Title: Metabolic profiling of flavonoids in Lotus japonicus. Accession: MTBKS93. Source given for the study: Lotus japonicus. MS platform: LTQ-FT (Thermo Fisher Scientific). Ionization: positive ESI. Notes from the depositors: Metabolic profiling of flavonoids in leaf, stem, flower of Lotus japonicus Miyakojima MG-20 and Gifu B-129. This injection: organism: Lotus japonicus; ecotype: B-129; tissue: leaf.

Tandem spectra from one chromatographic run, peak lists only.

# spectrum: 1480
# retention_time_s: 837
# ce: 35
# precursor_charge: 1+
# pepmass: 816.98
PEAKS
241.90:16
243.89:5
343.90:13
345.91:20
347.81:8
437.86:47
438.83:9
439.04:8
439.90:100
440.65:7
440.95:17
441.87:59
442.83:9
443.85:7
457.61:7
459.64:5
531.90:7
532.17:5
533.85:24
535.92:7
619.00:6
620.95:5

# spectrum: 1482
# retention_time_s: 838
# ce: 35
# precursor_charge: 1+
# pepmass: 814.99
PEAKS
241.88:13
243.94:7
341.87:6
343.85:22
345.06:5
345.91:15
347.86:5
437.82:79
438.86:14
439.81:100
440.82:11
441.87:25
455.18:6
455.54:9
457.28:5
457.64:6
531.64:6
531.91:11
533.92:11
617.00:5
619.01:6
739.18:5

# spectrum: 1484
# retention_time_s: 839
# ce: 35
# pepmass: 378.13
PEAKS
186.04:3
218.00:2
231.04:2
289.06:3
307.90:4
308.94:12
309.86:100
310.88:12
342.08:2
343.00:7
360.04:18
360.96:13

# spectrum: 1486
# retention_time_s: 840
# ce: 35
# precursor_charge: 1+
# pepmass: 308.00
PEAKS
174.86:9
179.92:4
201.94:39
202.73:3
203.05:2
207.92:7
208.90:15
215.92:4
222.64:3
237.96:3
244.00:91
244.99:29
245.99:4
260.86:3
265.89:66
266.87:10
279.90:100
280.91:11
281.77:5
281.98:4
289.00:3
290.92:5

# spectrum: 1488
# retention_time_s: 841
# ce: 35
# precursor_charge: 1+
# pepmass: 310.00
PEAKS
174.86:5
176.90:10
180.03:4
201.90:11
202.91:4
203.92:22
207.92:4
208.08:5
209.03:10
210.04:6
211.02:3
224.78:4
243.95:26
244.95:18
245.91:70
246.90:20
266.86:9
267.82:72
268.82:7
280.95:15
281.92:100
282.95:10

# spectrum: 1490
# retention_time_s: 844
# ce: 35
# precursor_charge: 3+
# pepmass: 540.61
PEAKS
349.06:29
349.92:3
387.01:9
391.04:4
463.11:4
479.06:4
481.82:4
491.12:11
491.42:16
491.81:5
497.69:8
498.09:3
509.65:12
510.21:4
521.10:5
525.56:7
526.01:6
582.66:3
679.71:3
736.22:100
736.75:88
737.76:8

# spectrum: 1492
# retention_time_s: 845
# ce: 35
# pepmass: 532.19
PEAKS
174.93:37
210.99:16
255.01:30
286.83:19
306.87:100
307.92:12
322.58:19
322.85:16
324.32:14
324.73:23
364.06:32
364.62:90
365.69:16
365.90:13
446.55:15
460.61:13
496.31:18
496.60:22
497.76:12
512.88:11
514.09:11
514.93:21

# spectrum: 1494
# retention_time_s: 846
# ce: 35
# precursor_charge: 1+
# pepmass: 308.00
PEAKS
174.94:11
175.99:1
179.99:4
201.92:32
202.99:4
207.93:7
208.98:11
215.92:4
216.89:1
222.99:3
237.87:4
239.95:1
244.00:84
245.00:24
245.98:2
260.90:1
265.91:52
266.92:7
279.92:100
280.91:14
288.73:1
288.95:2

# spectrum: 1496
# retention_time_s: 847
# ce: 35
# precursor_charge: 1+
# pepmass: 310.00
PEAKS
174.84:5
175.90:3
176.90:9
196.76:3
201.95:14
202.85:5
203.87:26
208.00:5
209.01:11
210.01:7
211.04:4
239.88:5
244.00:39
245.00:26
245.92:70
246.94:22
266.84:9
267.83:67
268.81:8
280.87:13
281.91:100
282.92:14

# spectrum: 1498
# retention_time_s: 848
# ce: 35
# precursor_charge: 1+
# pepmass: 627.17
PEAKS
368.99:86
369.65:3
370.01:15
413.36:2
423.03:2
439.94:2
441.83:2
457.31:2
480.10:5
498.06:100
499.04:19
552.04:2
566.82:2
579.99:2
580.68:2
580.87:3
583.11:2
591.01:2
607.16:3
607.85:2
609.12:21
610.09:6

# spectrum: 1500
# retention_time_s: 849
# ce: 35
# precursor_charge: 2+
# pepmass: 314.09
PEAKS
129.92:100
240.50:16
248.01:9
249.46:96
249.98:22
276.47:13
282.20:15
282.50:30
283.49:9
285.82:8
305.01:12
305.54:81
306.03:18
306.51:8
368.92:95
369.89:14
409.04:10
498.04:63
498.98:13
499.21:12
500.04:9
537.91:9

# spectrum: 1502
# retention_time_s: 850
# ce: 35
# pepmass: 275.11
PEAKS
95.89:30
124.87:21
181.73:21
184.96:36
185.82:22
194.53:39
209.97:22
217.00:27
226.75:24
230.69:24
232.34:25
232.82:31
234.87:22
242.36:21
255.81:45
256.70:61
257.01:60
258.15:26
264.55:100
265.03:30
265.66:95
269.41:43

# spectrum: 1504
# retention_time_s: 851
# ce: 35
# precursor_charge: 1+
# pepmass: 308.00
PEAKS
174.87:11
179.95:5
201.86:36
202.82:4
208.06:7
209.03:13
215.86:6
222.90:3
223.95:3
237.90:3
243.91:100
244.93:33
246.00:5
261.17:3
265.82:72
266.77:7
279.93:97
280.82:9
281.00:10
281.96:4
288.98:5
291.06:3

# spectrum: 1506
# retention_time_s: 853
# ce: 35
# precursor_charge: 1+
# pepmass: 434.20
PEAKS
135.99:6
146.99:4
164.93:15
181.95:100
182.89:6

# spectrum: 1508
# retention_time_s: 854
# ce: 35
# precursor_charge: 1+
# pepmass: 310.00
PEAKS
174.92:5
176.92:11
179.93:3
201.86:11
202.68:3
202.92:3
203.87:24
208.02:6
208.98:6
209.91:3
210.16:3
239.90:4
243.93:26
245.00:21
245.99:64
247.00:16
266.91:4
267.89:60
268.88:5
280.98:10
281.90:100
282.86:11

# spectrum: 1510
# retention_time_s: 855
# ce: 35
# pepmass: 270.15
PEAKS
143.95:1
162.76:1
216.99:2
225.08:4
225.97:9
226.46:4
226.84:7
227.00:9
235.08:1
241.87:1
251.98:1
252.88:100
253.74:3
253.95:5

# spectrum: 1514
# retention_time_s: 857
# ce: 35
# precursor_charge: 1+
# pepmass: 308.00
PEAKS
174.90:13
177.09:3
179.98:5
201.82:36
202.88:3
208.02:8
208.95:16
210.06:4
216.90:4
222.91:5
237.87:6
243.94:100
244.96:31
245.99:5
265.86:67
266.81:5
279.99:98
280.97:16
288.78:3
289.08:4
290.27:3
299.40:3

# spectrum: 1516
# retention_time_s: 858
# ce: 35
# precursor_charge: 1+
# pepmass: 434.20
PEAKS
136.00:8
146.94:5
164.96:18
181.96:100
183.01:6
307.16:2
308.00:1
316.87:1
344.03:1
393.01:1
393.80:1
414.23:1
414.94:1
416.09:1
416.72:1
424.78:1

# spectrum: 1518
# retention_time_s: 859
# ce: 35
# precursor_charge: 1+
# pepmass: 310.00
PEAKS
174.94:4
176.90:10
201.92:13
203.01:4
203.95:27
207.90:5
208.92:8
209.88:4
210.11:4
211.02:5
239.92:5
243.92:30
245.00:25
245.95:70
246.91:16
247.91:5
266.87:9
267.87:71
268.83:6
280.91:14
281.86:100
282.87:13

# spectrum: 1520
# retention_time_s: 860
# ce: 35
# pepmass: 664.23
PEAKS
210.91:22
264.52:39
264.83:46
288.95:20
306.82:56
363.98:22
364.22:23
364.78:100
365.74:19
388.94:49
402.73:24
438.19:23
438.42:28
438.72:64
439.67:21
454.82:30
496.45:27
496.66:28
496.92:31
628.73:50
645.07:24
645.86:26

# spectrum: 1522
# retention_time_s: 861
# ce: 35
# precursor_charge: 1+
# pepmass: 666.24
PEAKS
284.56:14
284.90:17
324.90:21
326.83:11
342.95:13
364.82:14
365.37:8
365.73:9
456.92:11
458.64:31
458.95:23
496.27:8
496.83:8
497.46:8
498.68:10
516.67:35
554.48:9
575.22:8
631.02:25
648.00:8
648.77:100
649.78:8

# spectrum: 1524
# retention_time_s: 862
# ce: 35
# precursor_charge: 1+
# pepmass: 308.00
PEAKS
174.92:14
180.00:4
201.82:27
201.99:26
208.00:7
208.99:12
210.10:4
222.96:3
237.83:3
243.99:85
245.00:27
245.96:3
265.86:51
266.88:8
267.18:2
279.99:100
280.99:13
281.94:3
283.43:2
293.13:2
296.76:2
297.24:5

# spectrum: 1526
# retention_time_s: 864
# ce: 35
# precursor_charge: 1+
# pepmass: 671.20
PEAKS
297.04:3
307.05:18
308.09:3
387.01:14
478.96:3
481.06:100
482.09:23
483.06:5
519.10:11
520.01:3
523.17:16
524.07:2
524.26:3
539.10:3
579.19:3
591.23:3
595.12:3
609.16:2
610.10:3
635.24:6
653.20:3
653.97:2

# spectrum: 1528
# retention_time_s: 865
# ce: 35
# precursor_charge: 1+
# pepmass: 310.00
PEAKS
174.95:7
176.88:10
201.85:17
202.82:9
203.90:27
207.99:10
208.97:10
209.94:7
210.95:5
217.91:4
224.94:5
239.85:5
243.93:34
245.05:24
245.99:69
247.00:22
266.89:8
267.90:76
268.91:8
280.92:17
281.87:100
282.91:16

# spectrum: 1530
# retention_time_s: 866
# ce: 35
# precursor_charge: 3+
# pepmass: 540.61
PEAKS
456.12:3
483.64:3
489.63:3
491.05:13
491.44:20
497.53:4
497.86:5
509.46:15
509.87:10
510.26:4
525.38:10
525.90:3
528.77:3
582.60:3
626.19:5
679.62:3
679.85:4
680.25:6
736.30:96
736.73:100
737.26:34
737.77:9

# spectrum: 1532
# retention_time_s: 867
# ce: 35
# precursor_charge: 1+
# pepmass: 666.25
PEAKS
284.74:19
284.96:21
306.87:7
325.02:13
325.23:7
326.76:13
364.50:9
364.80:15
456.83:11
457.09:12
458.53:35
458.80:43
474.70:11
496.31:8
496.72:8
516.20:9
516.65:41
630.49:12
630.98:20
647.92:7
648.65:100
649.63:11

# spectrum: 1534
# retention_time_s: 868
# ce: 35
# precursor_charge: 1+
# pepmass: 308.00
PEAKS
105.92:2
174.96:12
179.83:3
179.99:4
201.87:36
202.88:3
207.93:10
208.98:11
210.07:2
216.00:5
222.85:2
237.83:5
239.91:2
243.91:94
244.92:27
246.02:3
265.83:67
266.82:8
267.79:2
279.91:100
280.91:13
288.86:2

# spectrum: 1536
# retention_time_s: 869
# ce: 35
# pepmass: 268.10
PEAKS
135.91:100
136.92:9
239.77:1
249.90:1
250.60:1
250.86:1

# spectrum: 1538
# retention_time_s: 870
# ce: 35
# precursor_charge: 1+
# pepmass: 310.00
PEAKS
176.86:14
201.85:16
203.65:11
203.91:20
204.93:5
207.83:8
207.99:7
208.77:6
209.01:8
209.96:10
224.89:5
243.93:31
244.99:23
245.98:72
246.98:19
266.93:10
267.90:66
268.78:7
268.99:5
280.93:15
281.89:100
282.91:15

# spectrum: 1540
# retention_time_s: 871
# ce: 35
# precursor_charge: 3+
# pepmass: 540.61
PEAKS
481.95:5
491.16:13
491.55:13
491.90:8
497.63:6
509.49:13
509.80:10
510.27:3
510.42:3
524.35:3
525.34:7
525.54:4
525.75:5
582.54:4
626.16:3
679.67:4
680.22:4
680.72:3
736.26:100
736.69:92
737.25:39
737.77:10

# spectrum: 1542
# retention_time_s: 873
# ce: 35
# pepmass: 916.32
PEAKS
268.01:100
268.97:9
629.85:10
648.73:13
648.90:9
649.74:10
776.64:10
778.09:9
783.78:8
830.64:11
832.73:9
835.85:8
842.39:9
857.76:12
859.15:10
868.14:9
868.86:14
879.60:8
881.06:9
896.09:9
897.77:9
898.85:12

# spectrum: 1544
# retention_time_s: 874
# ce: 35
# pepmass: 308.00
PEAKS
105.90:2
174.91:12
175.81:1
177.09:1
179.95:4
201.90:36
202.94:4
207.73:5
208.00:7
208.92:11
210.01:2
215.99:2
222.88:2
237.86:2
243.99:89
244.99:28
245.97:5
265.86:63
266.87:10
279.92:100
280.91:14
281.92:3

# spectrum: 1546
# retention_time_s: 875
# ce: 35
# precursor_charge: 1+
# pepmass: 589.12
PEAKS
189.88:3
249.93:8
261.91:5
277.96:3
320.95:5
321.92:80
322.91:13
338.95:12
380.97:5
393.00:13
393.92:8
404.81:5
405.73:3
423.01:7
452.95:21
453.90:10
454.95:5
455.85:9
456.88:100
457.95:24
497.96:7
513.97:3

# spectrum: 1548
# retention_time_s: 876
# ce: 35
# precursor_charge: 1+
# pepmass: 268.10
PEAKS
135.92:100
136.94:8

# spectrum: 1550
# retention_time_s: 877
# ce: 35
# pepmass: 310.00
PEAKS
174.89:5
176.81:9
179.93:6
201.95:17
202.75:4
203.86:22
207.98:8
209.01:10
239.77:5
239.94:6
243.99:36
244.95:24
245.92:75
246.65:10
246.87:13
266.84:11
267.81:65
268.68:5
268.85:5
280.92:14
281.91:100
282.94:14

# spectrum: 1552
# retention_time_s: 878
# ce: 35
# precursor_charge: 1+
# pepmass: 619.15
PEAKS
351.99:8
353.03:2
487.03:2
573.05:100
574.08:21

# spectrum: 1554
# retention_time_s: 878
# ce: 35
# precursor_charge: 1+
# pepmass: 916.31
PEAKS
268.01:100
268.82:10
269.01:11
647.58:8
647.86:6
648.95:6
649.72:8
650.00:13
821.80:6
822.91:6
823.09:6
840.81:5
859.23:5
859.69:6
860.31:6
860.94:5
867.87:5
869.26:5
879.96:7
896.48:6
897.10:7
898.13:7

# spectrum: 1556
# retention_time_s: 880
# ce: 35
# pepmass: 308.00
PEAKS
174.87:17
179.95:5
201.87:39
202.89:3
208.01:8
209.04:10
215.87:4
222.86:3
237.81:7
239.87:2
240.09:2
243.99:95
245.00:33
245.93:4
265.82:70
266.79:10
268.22:2
279.90:100
280.87:10
281.98:2
284.24:2
300.09:2

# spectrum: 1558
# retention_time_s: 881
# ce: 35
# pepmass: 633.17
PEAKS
268.05:100
269.12:2
357.76:3
365.01:3
365.87:4
457.57:3
465.67:2
518.85:2
519.76:2
565.70:2
568.23:2
585.96:2
595.92:3
596.77:10
597.68:3
597.92:2
599.11:14
600.01:2
600.28:3
600.45:2
614.00:4
615.00:3

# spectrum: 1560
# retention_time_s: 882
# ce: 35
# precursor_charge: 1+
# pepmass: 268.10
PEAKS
135.96:100
136.96:6

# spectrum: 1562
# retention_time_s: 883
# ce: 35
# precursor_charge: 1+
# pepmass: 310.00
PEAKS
176.74:7
176.91:8
179.89:5
201.86:12
202.16:6
203.92:26
204.90:5
207.91:6
208.99:10
209.93:6
224.95:5
239.80:7
244.00:35
245.03:28
245.99:86
246.99:19
266.90:8
267.89:73
268.90:8
280.91:19
281.85:100
282.89:13

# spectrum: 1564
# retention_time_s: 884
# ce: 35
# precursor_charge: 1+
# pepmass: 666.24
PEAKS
284.88:14
306.80:8
324.88:8
326.67:10
342.55:5
364.72:13
454.00:5
456.80:12
458.74:34
474.87:7
496.24:8
496.45:5
496.67:6
516.49:22
516.85:20
532.96:5
569.32:5
629.98:6
630.68:12
631.00:11
648.01:12
648.70:100

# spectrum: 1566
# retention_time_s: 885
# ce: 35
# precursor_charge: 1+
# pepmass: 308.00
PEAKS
174.86:10
180.00:8
201.88:37
202.72:3
202.90:2
207.98:10
209.00:12
215.94:4
222.72:2
222.95:2
237.65:2
237.87:4
239.77:3
243.99:100
244.92:27
245.93:3
260.96:3
261.16:2
265.90:67
266.86:9
279.87:85
280.91:11

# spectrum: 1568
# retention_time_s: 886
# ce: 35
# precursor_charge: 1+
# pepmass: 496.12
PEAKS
157.93:2
175.87:3
192.99:24
193.83:1
194.03:2
232.99:1
249.95:2
303.95:1
321.99:100
323.03:10
330.97:7
331.95:2
349.00:39
349.97:4
367.00:48
368.01:6
406.86:2
407.09:1
449.78:1
477.71:1
478.08:2
479.04:2

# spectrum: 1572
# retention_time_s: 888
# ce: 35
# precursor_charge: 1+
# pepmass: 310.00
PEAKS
176.91:11
201.86:12
202.90:3
203.85:26
208.05:6
208.95:6
209.95:7
210.78:3
211.05:4
239.92:5
243.97:31
244.98:17
245.98:59
246.95:14
266.66:5
266.99:9
267.83:60
268.93:7
280.93:12
281.91:100
282.80:11
282.99:10

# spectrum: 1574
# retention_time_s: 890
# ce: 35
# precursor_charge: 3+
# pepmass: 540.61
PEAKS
482.00:4
491.09:12
491.42:16
491.81:7
497.59:7
497.81:5
498.14:3
509.49:11
509.83:11
510.22:4
525.46:7
525.87:4
526.11:3
582.80:4
626.26:3
679.68:3
679.78:3
680.25:5
736.22:100
736.78:82
737.21:34
737.76:8

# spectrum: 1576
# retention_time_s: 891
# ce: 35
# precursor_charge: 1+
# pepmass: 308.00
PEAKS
174.91:15
179.87:5
180.08:4
201.82:30
202.83:3
207.94:10
208.96:10
216.00:4
222.86:4
237.91:5
243.92:91
244.83:20
245.02:20
246.00:5
265.83:57
266.66:3
266.94:10
267.90:3
279.92:100
280.95:16
281.90:5
290.09:2

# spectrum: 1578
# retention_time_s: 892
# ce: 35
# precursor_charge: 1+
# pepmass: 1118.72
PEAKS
772.22:17
789.40:30
790.04:19
806.42:16
867.18:23
945.42:15
984.75:24
1021.31:19
1036.03:22
1042.77:19
1042.91:23
1053.05:25
1053.42:27
1061.36:43
1078.69:19
1081.74:20
1083.31:21
1083.77:21
1091.00:23
1100.05:18
1100.78:27
1101.33:100

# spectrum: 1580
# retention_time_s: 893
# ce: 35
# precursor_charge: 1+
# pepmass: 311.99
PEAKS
176.90:9
178.87:7
203.86:33
204.82:9
205.86:15
208.00:6
210.06:9
210.91:13
241.87:6
244.93:12
245.95:66
246.92:45
247.92:37
248.99:9
267.90:11
268.86:22
269.83:63
270.95:12
282.92:46
283.90:100
284.92:11
294.96:6

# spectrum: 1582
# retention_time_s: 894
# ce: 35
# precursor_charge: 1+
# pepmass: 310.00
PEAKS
174.96:6
176.83:9
201.95:19
202.87:8
203.87:26
204.86:4
207.98:5
209.00:8
210.03:6
211.00:5
239.91:5
244.00:41
244.96:21
245.92:75
246.91:21
265.88:3
266.90:10
267.86:72
268.85:7
280.91:14
281.87:100
282.91:14

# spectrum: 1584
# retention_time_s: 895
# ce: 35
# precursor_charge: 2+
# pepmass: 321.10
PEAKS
129.95:73
175.87:6
193.00:22
247.45:7
256.50:100
257.03:18
257.41:10
280.49:8
289.45:17
289.92:8
290.19:7
312.04:16
312.51:42
312.93:9
383.01:78
384.02:11
384.97:9
423.05:7
512.06:42
513.03:10
514.04:7
552.01:7

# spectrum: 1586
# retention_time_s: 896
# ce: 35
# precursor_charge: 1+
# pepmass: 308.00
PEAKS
174.91:13
179.93:4
201.91:33
202.82:6
207.94:11
209.01:10
210.00:4
215.98:5
222.82:3
237.82:3
243.91:86
244.93:24
246.00:5
246.17:3
246.91:3
260.81:3
265.83:60
266.86:9
279.92:100
280.89:10
281.90:4
290.91:4

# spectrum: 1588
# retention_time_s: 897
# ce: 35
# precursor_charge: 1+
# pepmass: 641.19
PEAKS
224.95:1
231.14:1
383.01:96
384.05:14
423.03:3
493.97:4
494.83:1
495.06:2
512.08:100
513.03:16
541.68:1
552.15:3
588.65:1
623.11:16
624.11:4

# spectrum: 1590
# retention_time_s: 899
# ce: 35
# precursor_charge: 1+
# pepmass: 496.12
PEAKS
157.92:3
175.90:4
192.99:27
194.01:2
232.95:1
249.99:1
303.75:1
304.02:2
321.99:100
322.96:11
330.89:7
348.97:40
349.97:5
366.96:43
367.94:6
406.94:3
478.04:1

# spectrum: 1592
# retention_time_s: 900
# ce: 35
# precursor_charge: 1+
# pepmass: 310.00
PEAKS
174.90:6
176.91:9
201.86:14
202.74:3
202.97:3
203.86:19
208.03:6
209.03:11
209.95:6
210.90:4
239.86:4
243.96:34
244.92:18
245.96:62
246.88:17
266.86:8
267.81:58
268.86:7
280.95:11
281.95:100
282.98:11
294.87:2

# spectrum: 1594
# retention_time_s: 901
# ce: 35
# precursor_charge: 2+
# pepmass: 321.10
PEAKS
129.97:81
130.97:6
193.01:15
238.45:7
247.44:7
256.50:100
256.96:23
257.55:12
277.05:6
281.10:8
289.51:22
289.96:8
312.50:52
313.01:12
383.05:73
384.04:15
385.08:8
422.91:6
423.14:6
511.97:40
513.06:12
552.11:14

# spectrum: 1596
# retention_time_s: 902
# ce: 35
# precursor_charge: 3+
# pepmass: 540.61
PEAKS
349.02:5
404.63:3
453.42:3
491.15:13
491.40:15
491.82:3
497.55:6
497.72:4
497.91:4
498.09:5
509.32:5
509.65:7
509.95:8
525.51:10
526.04:3
626.28:2
679.81:6
680.16:3
736.35:100
736.73:65
737.23:33
737.70:9

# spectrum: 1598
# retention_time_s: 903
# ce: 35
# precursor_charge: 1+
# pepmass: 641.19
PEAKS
224.80:2
230.96:1
383.00:100
384.05:14
422.91:3
423.09:3
494.08:5
512.06:100
513.04:19
551.88:2
552.13:3
553.27:1
623.13:18
624.15:5

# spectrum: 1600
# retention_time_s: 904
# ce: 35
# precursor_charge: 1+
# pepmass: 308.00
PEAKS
174.85:12
179.77:2
180.03:3
201.87:37
202.83:3
208.00:7
209.03:10
215.97:2
222.83:3
233.00:2
237.73:2
237.93:2
243.92:100
244.96:22
245.92:4
260.91:2
265.90:64
266.88:8
279.87:80
280.89:12
285.97:2
290.14:3

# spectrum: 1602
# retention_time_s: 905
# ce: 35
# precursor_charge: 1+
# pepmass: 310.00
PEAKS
174.85:7
176.87:9
201.84:12
202.89:3
203.83:23
207.82:3
208.10:4
209.01:10
209.90:6
210.98:3
218.01:3
239.89:4
243.98:32
244.90:21
245.98:64
246.92:12
266.85:7
267.82:56
268.87:11
280.95:13
281.92:100
282.91:11

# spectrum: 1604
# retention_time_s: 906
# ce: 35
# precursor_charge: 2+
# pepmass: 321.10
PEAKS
129.90:65
193.03:7
238.50:6
247.41:6
256.49:100
256.95:27
257.52:17
280.51:7
289.56:16
311.99:26
312.56:50
312.94:11
313.53:8
382.97:75
383.83:10
384.03:15
422.94:11
512.05:47
512.92:10
513.13:11
513.97:9
552.11:10

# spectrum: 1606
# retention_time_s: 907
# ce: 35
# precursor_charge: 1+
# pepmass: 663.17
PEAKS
292.05:1
375.91:5
376.11:4
376.91:1
377.13:1
405.05:29
406.06:4
419.00:1
516.09:5
517.05:1
534.05:100
535.04:22
535.93:1
615.30:1
629.18:1
645.06:12
646.00:5
646.96:1

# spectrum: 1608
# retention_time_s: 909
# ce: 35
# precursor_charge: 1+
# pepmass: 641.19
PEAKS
225.00:1
383.01:100
384.01:14
422.89:2
423.13:3
493.90:3
494.15:4
495.04:2
512.05:90
513.05:19
552.13:2
623.10:14
623.69:1
624.00:4
624.22:5
